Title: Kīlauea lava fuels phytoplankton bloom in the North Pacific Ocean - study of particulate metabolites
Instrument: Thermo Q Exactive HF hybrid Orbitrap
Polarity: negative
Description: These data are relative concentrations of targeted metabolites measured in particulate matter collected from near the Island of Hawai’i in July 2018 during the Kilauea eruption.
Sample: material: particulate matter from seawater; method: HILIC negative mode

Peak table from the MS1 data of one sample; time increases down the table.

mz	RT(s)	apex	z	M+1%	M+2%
223.7980	700	6.2e4	-	-	-
135.9442	701	2.0e5	-	-	-
61.0271	701	1.9e5	-	-	-
114.9352	702	2.8e5	-	-	-
214.8325	702	8.2e4	-	-	-
60.9746	702	7.4e4	-	-	-
150.9374	703	8.8e4	-	-	-
222.9299	703	7.5e4	-	-	-
117.0397	704	2.9e5	-	-	-
60.9475	705	1.8e5	-	-	-
117.9277	706	6.0e4	-	-	-
212.8346	706	5.7e4	-	-	-
61.0359	707	1.7e5	-	-	-
157.0003	707	8.1e4	-	-	-
178.8146	707	7.3e4	-	-	-
114.9352	708	3.2e5	-	-	-
173.9569	708	5.3e4	-	-	-
104.0342	709	1.3e5	-	-	-
161.9794	709	7.2e4	-	-	-
172.9763	710	4.8e4	-	-	-
61.0091	711	1.1e5	-	-	-
60.9737	711	8.8e4	-	-	-
89.0232	711	8.1e4	-	-	-
208.9345	711	7.4e4	-	-	-
85.0284	711	7.3e4	-	-	-
61.0169	713	2.0e5	-	-	-
227.7375	714	8.0e4	-	-	-
162.9760	714	6.6e4	-	-	-
134.8937	715	7.7e4	-	-	-
137.9397	716	1.0e5	-	-	-
146.0450	716	9.3e4	-	-	-
193.9730	716	8.2e4	-	-	-
60.9789	717	1.1e5	-	-	-
135.9818	717	8.3e4	-	-	-
228.0700	717	7.9e4	-	-	-
206.1629	717	7.1e4	-	-	-
254.0290	717	6.8e4	-	-	-
136.9571	717	5.5e4	-	-	-
129.0911	718	7.2e4	-	-	-
61.0018	719	1.9e5	-	-	-
